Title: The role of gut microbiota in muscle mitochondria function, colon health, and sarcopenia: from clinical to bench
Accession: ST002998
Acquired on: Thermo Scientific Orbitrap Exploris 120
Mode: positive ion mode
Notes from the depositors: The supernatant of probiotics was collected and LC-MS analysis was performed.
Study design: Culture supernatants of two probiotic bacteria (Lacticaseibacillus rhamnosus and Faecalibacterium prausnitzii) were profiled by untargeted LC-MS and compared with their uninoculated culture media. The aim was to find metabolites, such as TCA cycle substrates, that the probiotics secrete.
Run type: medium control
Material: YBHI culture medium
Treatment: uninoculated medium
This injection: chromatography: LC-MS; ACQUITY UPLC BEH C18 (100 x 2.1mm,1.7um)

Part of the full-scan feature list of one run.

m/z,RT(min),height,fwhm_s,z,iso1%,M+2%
380.1,3.63,5.2e5,5,-,-,-
900.5,3.63,4.5e5,9,-,-,-
847.4,3.63,3.9e5,5,-,-,-
793.4,3.63,3.9e5,8,-,-,-
789.4,3.63,3.2e5,7,-,-,-
812.4,3.63,2.8e5,7,-,-,-
148.0,3.65,2.4e6,3,-,-,-
291.1,3.65,1.2e6,3,-,-,-
861.5,3.65,1.1e6,3,-,-,-
421.2,3.65,1.1e6,3,-,-,-
635.3,3.65,9.9e5,3,-,-,-
506.3,3.65,9.7e5,5,-,-,-
787.4,3.65,9.5e5,5,-,-,-
297.1,3.65,8.2e5,3,-,-,-
861.0,3.65,7.8e5,5,1,61,-
419.2,3.65,7.2e5,13,-,-,-
528.3,3.65,6.4e5,4,-,-,-
482.3,3.65,5.1e5,6,-,-,-
872.5,3.65,4.9e5,3,-,-,-
882.9,3.65,4.5e5,3,-,-,-
212.1,3.65,4.3e5,5,-,-,-
872.0,3.65,3.8e5,7,-,-,-
83.8,3.65,3.0e5,6,-,-,-
219.1,3.66,1.9e6,4,-,-,-
459.2,3.66,1.2e6,6,-,-,-
802.4,3.66,1.1e6,3,1,36,-
510.2,3.66,1.0e6,3,-,-,-
256.1,3.66,9.4e5,3,-,-,-
315.1,3.66,8.1e5,7,-,-,-
787.9,3.66,7.2e5,3,-,-,-
244.6,3.66,6.9e5,3,-,-,-
909.4,3.66,6.9e5,3,-,-,-
147.1,3.66,6.6e5,5,-,-,-
725.4,3.66,6.4e5,3,-,-,-
798.4,3.66,5.5e5,3,-,-,-
1070.5,3.66,5.2e5,5,-,-,-
620.3,3.66,5.1e5,4,-,-,-
724.9,3.66,4.6e5,3,-,-,-
707.3,3.66,4.3e5,3,-,-,-
1071.0,3.66,4.2e5,3,-,-,-
336.1,3.66,3.2e5,8,-,-,-
931.4,3.67,3.1e6,2,1,43,-
714.4,3.67,2.7e6,3,1,42,-
549.3,3.67,2.2e6,3,1,33,-
493.2,3.67,2.0e6,3,-,-,-
558.3,3.67,1.8e6,3,-,-,-
488.3,3.67,1.3e6,5,-,-,-
658.4,3.67,1.1e6,6,1,36,-
502.3,3.67,1.1e6,4,-,-,-
654.3,3.67,1.1e6,3,-,-,-
573.1,3.67,9.9e5,3,1,44,-
215.1,3.67,7.8e5,5,-,-,-
953.4,3.67,7.1e5,2,-,-,-
273.1,3.67,6.0e5,5,-,-,-
177.0,3.67,5.8e5,3,-,-,-
235.1,3.67,5.3e5,12,-,-,-
685.4,3.67,3.8e5,3,-,-,-
870.0,3.67,3.3e5,5,-,-,-
798.9,3.67,3.3e5,7,-,-,-
1105.1,3.67,2.4e5,5,-,-,-
88.0,3.68,3.3e6,3,-,-,-
183.1,3.68,2.5e6,3,-,-,-
624.4,3.68,1.7e6,4,1,28,-
414.3,3.68,1.6e6,3,-,-,-
272.2,3.68,1.5e6,3,-,-,-
610.3,3.68,1.4e6,3,-,-,-
454.3,3.68,1.2e6,5,-,-,-
75.5,3.68,1.1e6,3,-,-,-
285.1,3.68,1.0e6,3,-,-,-
437.2,3.68,9.2e5,5,-,-,-
384.2,3.68,8.5e5,7,-,-,-
355.2,3.68,8.5e5,3,-,-,-
1033.5,3.68,8.0e5,3,-,-,-
424.2,3.68,7.8e5,5,-,-,-
155.0,3.68,6.3e5,3,-,-,-
264.1,3.68,4.3e5,15,-,-,-
901.5,3.68,4.0e5,9,-,-,-
940.0,3.68,3.1e5,3,-,-,-
93.1,3.68,2.9e5,3,-,-,-
486.3,3.69,2.6e6,3,-,-,-
997.5,3.69,2.5e6,5,1,63,20
178.1,3.69,2.2e6,4,-,-,-
690.3,3.69,2.0e6,5,-,-,-
170.1,3.69,1.4e6,3,-,-,-
335.1,3.69,1.1e6,4,-,-,-
241.1,3.69,9.2e5,5,-,-,-
397.2,3.69,9.1e5,7,-,-,-
751.4,3.69,8.1e5,7,-,-,-
508.2,3.69,7.8e5,3,-,-,-
1033.0,3.69,6.9e5,3,1,49,-
1020.5,3.69,6.7e5,4,-,-,-
481.2,3.69,5.5e5,11,-,-,-
74.1,3.69,4.7e5,7,-,-,-
797.4,3.69,4.2e5,4,-,-,-
1032.0,3.69,4.1e5,5,-,-,-
771.3,3.69,4.0e5,7,1,61,-
71.4,3.69,3.5e5,3,-,-,-
726.9,3.69,3.2e5,7,-,-,-
411.2,3.70,2.8e6,3,1,17,-
597.3,3.70,2.8e6,3,1,35,8
